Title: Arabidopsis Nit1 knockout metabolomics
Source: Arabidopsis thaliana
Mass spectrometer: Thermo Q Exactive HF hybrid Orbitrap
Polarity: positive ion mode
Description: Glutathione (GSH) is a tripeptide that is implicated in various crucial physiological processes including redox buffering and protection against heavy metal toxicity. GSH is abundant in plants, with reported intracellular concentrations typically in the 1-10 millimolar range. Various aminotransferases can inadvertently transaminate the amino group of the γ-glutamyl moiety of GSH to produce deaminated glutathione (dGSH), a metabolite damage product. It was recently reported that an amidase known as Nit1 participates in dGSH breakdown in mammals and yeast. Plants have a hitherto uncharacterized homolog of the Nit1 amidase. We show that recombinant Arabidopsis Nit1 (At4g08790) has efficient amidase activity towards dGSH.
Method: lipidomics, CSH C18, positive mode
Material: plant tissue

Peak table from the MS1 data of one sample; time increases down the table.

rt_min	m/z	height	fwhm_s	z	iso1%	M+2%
0.45	221.0923	2.1e6	2	-	-	-
0.45	404.2281	1.9e6	2	1	20	-
0.45	829.2326	1.7e6	2	1	43	-
0.45	146.0603	1.6e6	2	1	13	-
0.45	517.2034	1.6e6	2	1	29	-
0.45	239.0916	1.4e6	2	-	-	-
0.45	432.2595	1.3e6	2	-	-	-
0.45	225.1487	1.3e6	2	-	-	-
0.45	808.3041	1.3e6	2	1	37	-
0.45	504.2808	1.3e6	2	-	-	-
0.45	182.0814	1.2e6	2	-	-	-
0.45	302.1600	1.2e6	2	-	-	-
0.45	610.2139	1.1e6	2	1	31	-
0.45	371.1468	1.1e6	2	-	-	-
0.45	387.2017	1.1e6	2	1	18	-
0.45	191.1432	9.7e5	2	-	-	-
0.45	209.1539	9.4e5	2	-	-	-
0.45	561.3061	9.3e5	2	-	-	-
0.45	365.1710	9.3e5	2	-	-	-
0.45	406.2078	9.2e5	2	-	-	-
0.45	231.0997	8.9e5	2	-	-	-
0.45	371.2067	8.4e5	2	-	-	-
0.45	133.1013	8.2e5	2	-	-	-
0.45	164.0707	8.1e5	2	-	-	-
0.45	416.2642	8.0e5	2	-	-	-
0.45	439.1370	7.9e5	3	1	13	-
0.45	404.1920	7.9e5	2	-	-	-
0.45	210.0894	7.7e5	2	-	-	-
0.45	191.0817	7.6e5	2	-	-	-
0.45	638.2454	7.1e5	2	-	-	-
0.45	503.3220	6.8e5	2	-	-	-
0.45	137.0963	6.8e5	2	-	-	-
0.45	209.1176	6.6e5	2	-	-	-
0.45	538.1332	6.5e5	2	-	-	-
0.45	542.2368	6.2e5	2	-	-	-
0.45	323.1240	6.1e5	2	-	-	-
0.45	557.2727	5.9e5	2	-	-	-
0.45	358.1495	5.7e5	2	-	-	-
0.45	595.2505	5.6e5	2	-	-	-
0.45	321.1449	5.6e5	2	-	-	-
0.45	298.1864	5.5e5	2	-	-	-
0.45	566.3097	5.5e5	2	-	-	-
0.45	170.1177	5.3e5	3	-	-	-
0.45	192.0656	5.2e5	2	-	-	-
0.45	213.0908	5.2e5	2	-	-	-
0.45	217.1912	5.1e5	2	-	-	-
0.45	215.1278	4.9e5	2	-	-	-
0.45	333.1315	4.9e5	2	-	-	-
0.45	398.1670	4.8e5	2	-	-	-
0.45	350.2177	4.8e5	2	-	-	-
0.45	180.0690	4.7e5	2	-	-	-
0.45	180.1021	4.6e5	2	-	-	-
0.45	189.1276	4.5e5	2	-	-	-
0.45	427.1738	4.5e5	2	-	-	-
0.45	271.0945	4.4e5	2	-	-	-
0.45	427.1370	4.2e5	2	-	-	-
0.45	577.1823	4.1e5	2	-	-	-
0.45	323.2584	4.0e5	2	-	-	-
0.45	385.1267	3.9e5	2	-	-	-
0.45	188.1284	3.9e5	2	-	-	-
0.45	366.1762	3.8e5	2	-	-	-
0.45	345.1315	3.8e5	2	-	-	-
0.45	418.2076	3.5e5	3	-	-	-
0.46	464.2130	3.5e6	2	1	22	-
0.46	164.0199	2.6e6	2	-	-	-
0.46	133.0761	2.6e6	2	-	-	-
0.46	193.1437	2.5e6	2	-	-	-
0.46	235.1806	1.3e6	2	-	-	-
0.46	285.1101	1.1e6	2	-	-	-
0.46	229.1438	1.0e6	2	-	-	-
0.46	543.3147	7.3e5	2	-	-	-
0.46	231.1226	6.6e5	2	-	-	-
0.46	351.1556	6.5e5	2	-	-	-
0.46	210.1703	5.5e5	2	-	-	-
0.46	238.2015	5.3e5	2	-	-	-
0.46	535.1812	5.1e5	2	-	-	-
0.46	264.1809	5.1e5	2	-	-	-
0.46	167.1069	4.9e5	4	-	-	-
0.46	380.1923	4.7e5	2	-	-	-
0.46	183.1018	4.6e5	2	-	-	-
0.46	272.1496	4.4e5	2	-	-	-
0.46	216.0658	4.4e5	2	-	-	-
0.46	415.2459	4.0e5	2	-	-	-
0.46	240.0819	4.0e5	2	-	-	-
0.46	299.0895	3.8e5	2	-	-	-
0.46	303.1343	3.6e5	3	-	-	-
0.46	153.0912	3.6e5	2	-	-	-
0.46	305.2477	3.6e5	2	-	-	-
0.46	257.1022	3.5e5	2	-	-	-
0.46	258.1339	4.0e6	2	1	14	-
0.46	286.1652	2.6e6	2	-	-	-
0.46	279.0633	2.4e6	2	-	-	-
0.46	374.0640	1.7e6	2	-	-	-
0.46	409.1838	1.6e6	2	1	18	-
0.46	179.0349	1.3e6	2	-	-	-
0.46	215.9916	1.1e6	2	-	-	-
0.46	336.1079	9.8e5	2	-	-	-
0.46	381.1659	8.0e5	2	-	-	-
0.46	247.1842	6.3e5	2	-	-	-
0.46	438.2341	5.9e5	2	-	-	-
0.46	225.0894	5.4e5	1	-	-	-
0.46	300.1810	5.2e5	4	-	-	-
0.46	242.1391	5.1e5	2	-	-	-
0.46	331.1656	4.6e5	2	-	-	-
0.46	230.1404	4.0e5	45	-	-	-
0.46	353.1350	3.7e5	2	-	-	-
0.46	198.1491	3.5e5	2	-	-	-
0.47	203.1215	1.6e6	2	-	-	-
0.47	200.0703	1.2e6	2	1	16	-
0.47	313.1550	1.2e6	1	1	31	-
0.47	345.1812	8.5e5	1	-	-	-
0.47	298.1652	4.5e5	4	-	-	-
0.47	243.1594	3.8e5	3	-	-	-
0.48	239.1281	3.0e6	2	-	-	-
0.48	236.1132	2.9e6	2	-	-	-
0.48	242.1754	2.4e6	2	-	-	-
0.48	284.1860	1.8e6	2	1	14	-
0.48	212.0921	1.8e6	2	-	-	-
0.48	256.1546	1.4e6	3	-	-	-
0.48	277.0841	1.1e6	2	-	-	-
0.48	251.1856	1.0e6	2	-	-	-
0.48	159.0654	9.9e5	2	-	-	-
0.48	212.1650	7.1e5	2	-	-	-
0.48	230.1755	6.5e5	1	-	-	-
0.48	179.1069	6.3e5	3	-	-	-
0.48	237.1109	6.2e5	3	-	-	-
0.48	149.1175	6.0e5	2	-	-	-
0.48	443.1682	5.4e5	2	-	-	-
0.48	372.2022	3.9e5	2	-	-	-
0.48	221.1176	3.7e5	2	-	-	-
0.48	144.9823	3.6e5	14	-	-	-
0.48	209.2016	2.4e6	2	1	15	-
0.48	200.1647	1.3e6	3	-	-	-
0.48	217.1073	1.1e6	2	-	-	-
0.48	270.1704	5.0e5	4	-	-	-
0.48	253.1438	3.5e5	4	-	-	-
0.48	312.1808	3.5e5	5	-	-	-
0.49	216.1960	3.4e6	2	-	-	-
0.49	313.1915	2.3e6	2	1	32	-
0.49	208.1335	7.1e5	5	-	-	-
0.49	151.0355	6.7e5	5	-	-	-
0.49	168.1021	5.2e5	3	-	-	-
0.49	327.1207	4.9e5	4	-	-	-
0.49	326.1965	4.2e5	4	-	-	-
0.50	181.1225	1.7e6	4	1	13	-
0.50	207.1593	1.6e6	2	-	-	-
0.50	206.0671	1.0e6	1	-	-	-
0.50	183.0783	5.8e5	2	-	-	-
0.50	273.1852	4.8e5	2	-	-	-
0.50	291.1956	4.4e5	2	-	-	-
0.50	224.1859	4.3e5	2	-	-	-
0.51	163.1330	2.2e6	24	1	10	-
0.51	289.2488	1.8e6	2	-	-	-
0.51	154.1228	6.9e5	1	-	-	-
0.51	178.0996	6.4e5	2	-	-	-
0.52	227.1280	1.7e6	2	1	13	-
0.52	246.1704	1.0e6	2	-	-	-
0.52	214.1797	9.9e5	2	1	16	-
0.52	229.1438	8.3e5	2	-	-	-
0.52	195.1019	6.1e5	2	-	-	-
0.52	211.1334	5.0e5	2	-	-	-
0.52	430.2441	4.3e5	1	-	-	-
0.52	274.2017	3.6e5	3	-	-	-
0.52	257.1288	1.4e6	2	-	-	-
0.52	237.1487	8.0e5	3	1	17	-
0.52	225.1487	6.6e5	2	1	17	-
0.53	158.0966	3.8e6	2	1	11	-
0.53	225.1963	6.8e5	2	-	-	-
0.53	223.1332	5.6e5	2	-	-	-
0.53	255.9444	5.1e5	13	-	-	-
0.55	665.4059	3.2e6	3	1	43	10
0.55	256.1699	1.8e6	2	1	20	-
0.55	214.9174	6.8e5	14	-	-	-
0.55	308.2071	4.0e5	2	-	-	-
0.55	250.1780	3.2e6	3	1	15	-
0.55	266.1520	3.1e6	3	1	12	6
0.55	211.1696	1.1e6	3	1	16	-
0.55	193.1589	8.7e5	3	1	12	-
0.55	175.1484	5.3e5	3	1	11	-
0.55	292.2637	4.5e5	2	-	-	-
0.56	173.1650	2.6e6	2	1	8	-
0.56	187.1265	2.2e6	2	1	9	-
0.56	283.1809	1.2e6	2	-	-	-
0.56	407.2586	8.5e5	2	1	22	-
0.56	190.1265	4.5e5	1	-	-	-
0.57	292.1756	4.0e5	3	-	-	-
0.58	201.0484	9.2e5	2	-	-	-
0.58	321.2033	6.9e5	2	-	-	-
0.58	263.1645	6.9e5	2	1	20	-
0.58	272.0543	4.8e5	2	-	-	-
0.58	256.0802	4.6e5	2	-	-	-
0.58	170.1001	3.9e5	1	1	10	-
0.58	291.1958	2.3e6	2	1	21	-
0.58	336.2536	6.8e5	2	-	-	-
0.58	337.1989	5.1e5	2	-	-	-
0.58	481.2779	4.6e5	1	-	-	-
0.58	441.2851	3.7e5	2	-	-	-
0.59	279.0937	4.3e6	2	1	19	-
0.59	307.2059	7.3e5	3	-	-	-
0.59	272.2223	5.6e5	3	-	-	-
0.60	181.1225	2.3e6	2	1	13	-
0.60	199.1330	3.7e5	2	-	-	-
0.61	255.1593	4.4e5	2	-	-	-
0.61	272.1859	3.8e5	2	-	-	-
0.61	192.1386	3.6e5	5	1	9	-
0.62	149.0235	2.9e6	6	-	-	-
0.62	453.1679	6.4e5	2	-	-	-
0.62	706.4299	3.6e5	3	-	-	-
0.62	229.0686	3.6e5	2	-	-	-
0.62	146.0636	3.5e5	7	-	-	-
0.62	415.2118	2.7e6	2	1	27	-
0.62	460.2697	2.6e6	2	1	27	-
0.62	432.2384	1.4e6	2	1	26	-
0.62	214.0993	7.3e5	3	-	-	-
0.62	214.1055	5.1e5	6	-	-	-
0.62	282.9053	4.3e5	15	-	-	-
0.62	437.1939	4.2e5	2	-	-	-
0.62	271.1444	4.1e5	2	-	-	-
0.62	317.2114	3.8e5	4	-	-	-
0.63	141.0006	2.8e6	20	-	-	-
0.64	329.0055	9.3e5	2	-	-	-
0.64	327.0084	9.2e5	2	-	-	-
0.64	158.1541	5.1e5	2	-	-	-
0.65	1049.3266	2.8e6	2	2	79	-
0.65	257.1903	2.7e6	2	1	20	-
0.65	1049.0760	2.5e6	2	2	105	-
0.65	340.2486	1.9e6	2	1	23	-
0.65	368.2800	1.1e6	2	1	23	-
0.65	1048.8257	1.0e6	2	-	-	-
0.65	345.2042	5.1e5	2	-	-	-
0.66	1052.5791	4.1e5	2	2	104	-
0.67	1052.8301	6.8e5	2	-	-	-
0.67	1053.3304	4.2e5	2	-	-	-
0.68	271.1443	1.7e6	2	1	21	-
0.68	502.3167	9.7e5	2	1	34	-
0.68	271.1695	8.9e5	2	1	13	-
0.68	459.2494	6.1e5	2	-	-	-
0.69	437.1939	2.2e6	3	1	23	5
0.69	453.1679	2.0e6	3	1	29	6
0.69	281.1386	6.6e5	2	-	-	-
0.69	172.1697	4.5e5	2	-	-	-
0.70	256.2274	8.4e5	3	1	18	-
0.71	275.2009	6.3e5	2	-	-	-
0.71	359.1833	4.8e5	3	1	20	-
0.72	428.3849	1.9e6	1	-	-	-
0.72	442.4008	6.0e5	1	-	-	-
0.72	303.1958	4.0e5	4	1	16	-
0.73	343.2270	1.1e6	3	1	28	-
0.73	363.2622	7.3e5	2	-	-	-
0.73	1045.0765	7.2e5	2	2	99	-
0.73	1045.3270	7.2e5	2	2	92	-
0.73	214.0742	4.3e5	16	-	-	-
0.74	509.2727	1.5e6	1	-	-	-
0.74	214.2522	1.2e6	2	-	-	-
0.74	504.3173	1.2e6	1	-	-	-
0.74	325.2374	4.4e5	2	-	-	-
0.74	507.2724	4.1e5	2	-	-	-
0.75	301.2165	1.3e6	3	-	-	-
0.75	690.4348	1.2e6	2	1	36	-
0.75	372.2748	1.2e6	1	-	-	-
0.75	277.1801	9.6e5	2	-	-	-
0.75	283.2059	7.1e5	1	-	-	-
0.75	295.1907	6.3e5	1	-	-	-
0.75	230.2480	5.8e5	1	-	-	-
0.75	365.2478	5.6e5	1	-	-	-
0.75	615.4052	5.6e5	5	1	43	-
0.75	383.2584	5.5e5	1	-	-	-
0.75	633.4163	5.1e5	2	1	47	-
0.75	435.2898	4.7e5	8	1	36	-
0.75	688.4210	4.2e5	2	-	-	-
0.75	358.2955	4.0e5	2	-	-	-
0.75	313.2375	3.9e5	2	-	-	-
0.76	293.2114	2.1e6	2	-	-	-
0.76	376.3061	1.4e6	2	-	-	-
0.76	213.1491	1.3e6	1	-	-	-
0.76	338.2692	8.2e5	2	-	-	-
0.76	271.1444	8.2e5	2	-	-	-
0.76	478.3898	7.1e5	1	-	-	-
0.76	450.3583	4.4e5	2	-	-	-
0.76	276.1989	4.1e5	2	-	-	-
0.77	149.0235	2.9e6	6	-	-	-
0.80	149.0235	2.4e6	5	-	-	-
0.80	220.9347	5.9e5	67	-	-	-
0.81	331.2171	6.7e5	5	-	-	-
0.83	125.9864	4.7e5	3	-	-	-
0.85	518.3248	1.4e6	6	1	30	6
0.87	599.4103	2.0e6	5	1	44	14
0.88	322.2380	9.7e5	4	1	24	-
0.88	277.1802	8.1e5	3	1	20	-
0.89	221.1174	1.1e6	4	1	15	-
0.89	373.2529	9.7e5	6	1	27	-
0.89	294.2067	6.8e5	3	1	19	-
0.89	279.1018	6.2e5	3	1	24	-
0.90	391.2635	1.0e6	6	1	31	-
0.90	244.2275	5.9e5	4	1	19	-
0.91	125.9864	4.7e5	5	-	-	-
0.92	149.0235	2.3e6	3	-	-	-
0.92	156.1133	4.9e5	38	-	-	-
0.93	163.1330	1.3e6	8	-	-	-
0.94	316.2849	9.5e5	5	1	17	-
0.94	309.2216	7.7e5	4	1	26	-
0.95	125.9864	3.9e5	13	-	-	-
0.97	149.0235	3.2e6	9	-	-	-
0.97	327.2322	2.3e6	3	1	22	-
0.97	316.2275	7.3e5	3	1	20	-
0.97	163.1330	1.3e6	9	-	-	-
0.97	200.2011	9.3e5	3	1	15	-
0.97	214.1019	8.9e5	39	-	-	-
0.97	304.3003	7.8e5	3	1	26	-
0.99	294.2067	2.2e6	3	1	21	-
0.99	322.2379	7.0e5	3	1	19	-
0.99	221.1175	4.9e5	3	-	-	-
1.00	308.2563	4.1e6	4	1	19	2
1.00	268.2638	3.1e6	4	1	18	-
1.00	267.1859	3.6e6	5	1	13	-
1.00	294.2643	3.5e5	3	-	-	-
1.01	480.3537	1.3e6	3	1	23	7
1.03	422.3746	1.0e6	4	1	27	-
1.04	692.4508	4.7e5	3	1	35	-
1.04	267.1727	7.7e5	3	1	16	-
1.04	367.2459	6.6e5	3	1	19	-
1.05	520.3405	3.1e6	3	1	29	6
1.06	537.3041	4.9e5	3	1	30	-
1.07	615.4051	7.0e5	22	1	43	17
1.07	633.4161	3.7e5	20	1	56	8
1.08	383.2585	1.3e6	3	1	24	-
1.08	478.2934	6.4e5	3	1	22	-
1.09	271.2272	5.4e5	5	1	23	-
1.10	286.2380	5.8e5	3	1	15	-
1.11	358.2016	4.4e6	2	1	23	3
1.11	599.4103	3.0e6	9	1	43	-
1.11	335.1256	1.4e6	2	1	21	-
1.11	340.2826	6.6e5	3	1	21	-
1.12	318.3006	4.1e6	3	1	18	-
1.12	156.1133	4.5e5	10	-	-	-
1.14	537.3042	4.1e5	3	1	31	-
1.15	792.4904	3.2e6	3	1	45	14
1.15	520.3405	2.5e6	3	1	29	7
1.15	613.4104	1.1e6	3	1	44	-
1.15	466.2934	1.0e6	3	1	24	-
1.15	820.5222	9.2e5	3	1	46	10
1.15	268.1941	6.2e5	8	-	-	-
1.17	478.2934	4.4e5	3	1	28	-
1.19	399.2512	1.1e6	3	1	21	-
1.19	357.3005	4.7e5	6	1	23	-
1.20	397.2932	8.8e5	6	-	-	-
1.20	205.0862	3.0e6	3	1	14	-
1.20	317.1152	3.8e5	3	1	18	-
1.21	366.2643	5.0e5	3	-	-	-
1.21	125.9864	3.6e5	34	-	-	-
1.23	247.2271	2.3e6	3	1	15	-
1.23	264.2536	1.0e6	2	1	15	-
1.23	292.2849	4.8e5	3	1	21	-
1.23	308.2798	5.8e5	3	1	15	-
1.24	383.2584	1.0e6	3	1	26	-
1.25	418.3531	3.7e6	3	1	25	-
1.25	488.2753	2.3e6	3	1	25	4
1.25	355.2846	1.8e6	4	1	25	-
1.25	373.2952	1.5e6	4	1	22	-
1.25	510.2573	8.2e5	3	1	28	-
1.25	815.4562	5.0e5	3	1	38	29
1.26	390.3218	2.1e6	3	1	22	4
1.26	411.2512	4.3e5	3	1	22	-
1.27	149.0235	3.3e6	2	-	-	-
1.27	141.0006	3.0e6	32	1	6	-
1.27	281.1651	2.5e6	3	1	17	-
1.27	632.3928	3.8e5	3	1	39	-
1.30	1045.8289	2.2e6	5	-	-	-
1.30	1044.8267	1.2e6	5	-	-	-
1.31	1045.3279	3.6e6	5	1	20	-
1.31	1045.0772	3.2e6	4	2	113	-
1.31	502.3168	2.5e6	3	1	33	7
1.31	485.2903	1.3e6	3	1	30	6
1.32	530.3483	2.2e6	3	1	33	8
1.33	1048.8314	1.1e6	4	2	65	-
1.33	1048.5811	8.0e5	4	2	116	-
1.33	260.2376	6.1e5	2	1	21	-
1.34	1048.3308	4.0e5	3	-	-	-
1.35	678.4353	4.3e5	2	1	31	-
1.36	272.2585	3.9e5	3	-	-	-
1.39	149.0235	4.1e6	7	-	-	-
1.39	496.3404	3.9e6	3	1	25	5
1.39	672.4245	3.0e6	5	1	37	8
1.39	435.2899	5.4e5	10	1	33	-
1.39	302.3057	4.3e5	3	1	19	-
1.40	522.3562	5.4e5	3	1	35	-
1.40	433.2743	5.0e5	3	1	29	-
1.41	395.2773	3.9e6	3	1	22	3
1.41	784.4771	2.5e6	3	1	51	13
1.41	418.3531	1.6e6	3	1	25	-
1.41	390.3219	1.3e6	3	1	26	-
1.41	454.2933	6.4e5	3	1	30	-
1.41	355.2847	6.0e5	3	1	23	-
1.41	373.2954	5.3e5	3	1	22	-
1.42	658.4097	3.9e5	6	1	44	-
1.43	291.2323	4.0e5	3	1	22	-
1.45	332.3316	2.0e6	3	1	27	-
1.46	615.2461	3.5e5	3	1	41	9
1.48	367.2635	3.5e6	3	1	27	3
1.48	349.2529	9.8e5	3	-	-	-
